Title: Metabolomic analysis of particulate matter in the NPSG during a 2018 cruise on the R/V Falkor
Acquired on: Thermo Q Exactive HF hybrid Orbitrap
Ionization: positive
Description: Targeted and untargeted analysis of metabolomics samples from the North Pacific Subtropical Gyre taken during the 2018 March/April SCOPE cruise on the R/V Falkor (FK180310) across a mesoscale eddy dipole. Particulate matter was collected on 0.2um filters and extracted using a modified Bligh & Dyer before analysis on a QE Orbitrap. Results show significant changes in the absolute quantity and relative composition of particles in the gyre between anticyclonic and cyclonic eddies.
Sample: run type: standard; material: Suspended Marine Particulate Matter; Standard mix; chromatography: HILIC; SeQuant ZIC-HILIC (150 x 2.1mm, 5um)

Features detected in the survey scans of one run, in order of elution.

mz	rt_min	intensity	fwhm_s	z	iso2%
432.259	3.50	5.8e4	6	-	-
101.079	3.50	5.7e4	12	-	-
135.067	3.50	5.4e4	5	-	-
220.154	3.51	5.5e4	5	-	-
257.138	3.53	1.5e5	236	-	-
360.201	3.53	8.8e4	133	-	-
295.190	3.53	6.4e4	57	-	-
260.185	3.53	5.1e4	22	-	-
368.228	3.54	1.2e5	180	-	-
219.174	3.54	7.6e4	155	-	-
329.158	3.54	7.2e4	16	-	-
304.212	3.54	6.5e4	23	-	-
331.175	3.54	6.4e4	10	-	-
199.041	3.54	6.0e4	12	-	-
239.021	3.54	5.9e4	16	-	-
212.074	3.54	5.8e4	9	-	-
454.264	3.54	5.7e4	11	-	-
264.181	3.54	5.6e4	11	-	-
378.249	3.56	8.0e4	54	-	-
271.116	3.56	7.3e4	16	-	-
346.186	3.56	6.2e4	28	-	-
317.159	3.56	6.2e4	33	-	-
197.008	3.56	6.0e4	13	-	-
226.144	3.56	5.6e4	7	-	-
102.022	3.56	5.5e4	15	-	-
394.207	3.56	5.5e4	20	-	-
153.102	3.56	5.4e4	6	-	-
313.000	3.56	5.3e4	11	-	-
150.027	3.56	4.9e4	11	-	-
195.102	3.57	1.8e5	346	-	-
420.259	3.57	1.1e5	91	-	-
374.217	3.57	9.1e4	69	-	-
185.154	3.57	8.7e4	308	-	-
294.154	3.57	8.5e4	240	-	-
313.143	3.57	8.0e4	131	-	-
228.159	3.57	6.6e4	13	-	-
184.105	3.57	6.4e4	37	-	-
392.287	3.57	6.2e4	30	-	-
106.065	3.57	5.9e4	12	-	-
183.113	3.57	5.6e4	16	-	-
81.045	3.59	1.4e5	522	-	-
230.139	3.59	1.2e5	418	-	-
436.254	3.59	1.1e5	129	-	-
310.186	3.59	8.7e4	276	-	-
268.139	3.59	8.7e4	23	-	-
316.175	3.59	7.9e4	185	-	-
175.112	3.59	7.8e4	4	-	-
228.131	3.59	7.4e4	201	-	-
224.128	3.59	7.0e4	7	-	-
216.123	3.59	6.9e4	38	-	-
390.248	3.59	6.8e4	48	-	-
126.041	3.59	5.7e4	6	-	-
229.154	3.59	5.0e4	4	-	-
292.175	3.60	2.5e5	457	-	-
84.056	3.60	6.9e4	77	-	-
108.081	3.60	6.5e4	98	-	-
188.038	3.60	6.2e4	14	-	-
152.107	3.62	9.9e4	401	-	-
173.117	3.62	7.2e4	23	-	-
225.123	3.62	5.5e4	7	-	-
193.134	3.62	5.2e4	17	-	-
396.037	3.63	8.8e4	67	-	-
285.133	3.63	7.9e4	143	-	-
187.144	3.63	7.5e4	193	-	-
142.054	3.63	5.0e4	4	-	-
123.092	3.65	1.2e5	200	-	-
366.212	3.65	1.1e5	280	-	-
341.196	3.65	1.0e5	139	-	-
424.254	3.65	7.3e4	181	-	-
335.189	3.65	6.4e4	19	-	-
329.196	3.65	6.4e4	25	-	-
404.228	3.65	5.9e4	16	-	-
227.294	3.65	5.7e4	4	-	-
194.067	3.66	1.6e5	14	-	-
231.243	3.66	1.3e5	22	-	-
207.138	3.66	8.1e4	189	-	-
199.041	3.66	7.6e4	16	-	-
354.212	3.66	6.4e4	19	-	-
87.092	3.68	2.5e5	4	-	-
223.133	3.68	1.4e5	428	-	-
269.138	3.68	1.2e5	420	-	-
233.070	3.68	1.2e5	23	-	-
297.170	3.68	1.1e5	100	-	-
128.082	3.68	7.7e4	6	-	-
278.211	3.68	7.6e4	55	-	-
103.051	3.68	7.3e4	22	-	-
251.164	3.68	6.8e4	25	-	-
458.883	3.68	6.8e4	11	-	-
229.155	3.68	5.9e4	9	-	-
137.133	3.68	5.8e4	19	-	-
309.041	3.68	5.8e4	8	-	-
125.043	3.69	2.4e5	18	-	-
128.954	3.69	1.1e5	121	-	-
273.170	3.69	6.8e4	37	-	-
244.118	3.69	5.6e4	8	-	-
138.100	3.69	5.5e4	25	-	-
297.132	3.69	5.5e4	9	-	-
188.092	3.69	5.0e4	7	-	-
151.087	3.71	1.2e5	387	-	-
153.127	3.71	9.1e4	240	-	-
